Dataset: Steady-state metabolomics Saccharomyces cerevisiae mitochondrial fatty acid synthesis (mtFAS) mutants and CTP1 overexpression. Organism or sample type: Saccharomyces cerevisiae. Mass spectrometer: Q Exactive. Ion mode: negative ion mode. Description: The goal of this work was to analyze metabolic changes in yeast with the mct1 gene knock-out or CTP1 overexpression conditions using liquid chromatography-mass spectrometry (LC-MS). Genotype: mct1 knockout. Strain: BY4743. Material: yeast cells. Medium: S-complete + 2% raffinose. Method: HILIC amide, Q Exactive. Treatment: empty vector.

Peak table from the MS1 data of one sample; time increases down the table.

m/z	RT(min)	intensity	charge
113.072	8.06	1.8e6	-
404.104	8.06	1.3e6	-
180.059	8.07	1.3e6	-
116.929	8.08	7.9e6	-
255.133	8.08	1.7e6	1
230.103	8.08	1.5e6	-
235.072	8.08	1.4e6	-
305.045	8.08	7.0e6	1
192.034	8.08	3.5e6	1
106.041	8.08	2.9e6	-
317.100	8.09	1.6e6	-
132.031	8.09	1.4e6	-
271.106	8.09	1.3e6	1
216.088	8.09	4.2e6	1
116.068	8.09	2.3e6	-
176.065	8.09	1.7e6	-
154.062	8.10	4.5e6	-
281.050	8.10	2.7e6	1
173.057	8.10	2.4e6	-
110.073	8.10	1.9e6	-
75.009	8.10	1.6e6	-
295.998	8.11	8.1e6	1
323.079	8.11	2.4e6	1
319.097	8.11	1.5e6	-
180.073	8.11	4.0e6	-
339.069	8.11	3.0e6	-
144.067	8.11	2.8e6	-
187.098	8.11	2.0e6	-
305.081	8.11	1.4e6	1
115.040	8.12	1.5e6	1
171.041	8.12	3.7e6	1
233.078	8.13	3.5e6	1
155.047	8.14	7.5e6	-
116.078	8.14	1.4e6	-
222.044	8.14	2.4e6	-
686.142	8.18	2.3e6	1
334.070	8.18	1.9e6	-
361.089	8.18	1.3e6	-
106.041	8.19	4.6e6	1
136.892	8.19	3.2e6	-
109.041	8.19	1.4e6	-
135.895	8.19	1.3e6	-
241.012	8.19	4.5e6	1
274.104	8.19	1.6e6	-
219.099	8.22	4.8e6	1
129.050	8.22	4.4e6	1
371.136	8.22	3.4e6	1
113.025	8.23	1.8e6	-
111.020	8.23	1.6e6	-
180.073	8.23	1.5e6	-
116.075	8.23	2.3e6	-
280.997	8.24	2.9e6	-
283.105	8.27	2.0e6	-
253.131	8.27	5.5e6	-
114.052	8.27	1.9e6	-
216.088	8.28	4.8e6	1
135.045	8.28	2.3e6	1
111.020	8.28	2.1e6	-
173.093	8.28	5.3e6	1
181.078	8.28	1.6e6	-
179.035	8.29	4.4e6	1
114.052	8.29	2.6e6	1
114.052	8.30	2.2e6	1
106.041	8.30	7.0e6	-
269.070	8.30	3.1e6	-
106.041	8.32	4.7e6	-
109.041	8.32	1.9e6	-
181.078	8.32	1.7e6	-
114.053	8.33	3.7e6	-
219.045	8.33	2.8e6	1
111.020	8.33	2.1e6	-
217.048	8.34	8.0e6	1
163.061	8.35	2.3e6	-
175.072	8.35	2.0e6	1
131.047	8.35	1.4e6	-
89.025	8.35	4.9e6	-
202.072	8.36	1.6e6	-
207.089	8.36	1.6e6	-
114.052	8.37	5.0e6	-
251.101	8.37	3.1e6	1
109.041	8.37	1.6e6	-
106.041	8.38	4.9e6	1
142.051	8.39	7.3e6	1
191.056	8.40	2.5e6	1
267.075	8.40	2.6e6	1
357.089	8.41	1.3e6	-
294.119	8.41	1.7e6	-
113.025	8.42	3.3e6	-
119.035	8.42	2.1e6	-
217.030	8.42	1.8e6	-
199.038	8.42	1.4e6	-
215.033	8.43	5.2e6	-
111.020	8.43	1.9e6	-
132.868	8.43	2.5e6	-
192.070	8.43	1.6e6	-
134.865	8.44	1.4e6	-
165.041	8.45	1.4e6	-
111.020	8.46	1.8e6	-
106.041	8.46	3.8e6	1
130.041	8.46	1.5e6	-
196.059	8.47	1.7e6	-
111.020	8.49	1.8e6	-
190.051	8.50	2.6e6	-
334.070	8.51	2.8e6	-
178.051	8.53	1.5e6	-
369.121	8.55	5.1e6	1
106.041	8.56	6.3e6	1
368.124	8.58	1.4e6	-
205.083	8.58	5.3e6	-
161.057	8.59	1.6e6	1
366.109	8.61	3.9e6	-
101.025	8.61	3.8e6	-
161.046	8.62	7.4e6	-
113.025	8.62	2.5e6	-
174.077	8.62	1.5e6	1
145.014	8.65	2.2e6	-
255.054	8.66	4.0e6	1
106.041	8.70	4.7e6	1
232.094	8.74	1.4e6	-
189.088	8.76	1.7e6	1
99.046	8.76	1.3e6	1
102.056	8.87	1.9e6	-
131.046	8.88	2.4e6	-
106.041	8.92	6.1e6	1
115.004	8.94	5.6e6	1
255.110	8.95	3.0e6	-
488.177	8.98	2.4e6	1
73.032	8.98	2.2e6	-
352.064	8.99	1.7e6	-
99.009	9.01	5.5e6	-
106.041	9.01	4.8e6	-
117.015	9.08	1.4e6	-
106.041	9.10	5.1e6	-
73.032	9.13	6.3e6	-
273.002	9.15	1.7e6	-
117.016	9.17	1.8e6	-
106.041	9.20	3.2e6	-
117.016	9.21	1.8e6	-
117.016	9.26	1.5e6	-
257.028	9.31	3.4e6	-
106.041	9.32	5.0e6	1
117.016	9.35	1.8e6	-
117.016	9.37	1.5e6	-
117.016	9.41	1.6e6	-
106.041	9.41	6.3e6	1
404.104	9.48	1.9e6	-
88.041	9.48	5.5e6	-
117.016	9.49	1.8e6	-
106.041	9.51	5.1e6	1
117.016	9.53	1.9e6	-
106.041	9.55	5.4e6	-
216.945	9.58	5.3e6	-
99.009	9.59	9.7e6	-
187.115	9.59	1.5e6	1
106.041	9.61	4.8e6	-
73.032	9.62	5.6e6	-
187.115	9.63	2.1e6	-
117.023	9.65	1.4e6	-
188.057	9.68	5.1e6	-
106.041	9.68	4.2e6	1
114.056	9.68	3.1e6	-
241.094	9.68	1.8e6	1
114.056	9.70	3.0e6	-
117.023	9.71	2.1e6	-
145.098	9.71	1.7e6	-
195.051	9.72	7.8e6	-
187.115	9.72	3.3e6	-
188.112	9.72	7.6e6	1
136.892	9.72	3.5e6	-
311.038	9.72	2.5e6	-
89.044	9.73	5.8e6	-
117.022	9.73	2.9e6	-
135.895	9.73	1.4e6	-
118.023	9.76	3.3e6	1
178.051	9.77	4.7e6	1
199.070	9.77	2.6e6	1
298.093	9.77	1.7e6	-
233.008	9.77	2.1e6	-
322.055	9.77	1.8e6	-
336.067	9.78	1.6e6	1
175.061	9.79	6.9e6	-
116.036	9.79	3.8e6	-
116.929	9.79	5.3e6	-
129.024	9.79	3.5e6	-
334.070	9.80	4.0e6	-
361.089	9.80	3.6e6	1
114.056	9.80	2.9e6	-
106.041	9.82	4.2e6	-
129.024	9.84	4.7e6	1
116.929	9.85	4.5e6	-
89.044	9.85	4.7e6	-
128.036	9.86	2.1e6	-
106.041	9.88	7.1e6	-
109.041	9.88	1.4e6	-
119.055	9.90	2.3e6	-
229.080	9.90	1.4e6	-
129.024	9.90	6.2e6	-
263.018	9.90	1.4e6	-
85.030	9.91	5.2e6	1
184.955	9.91	2.6e6	1
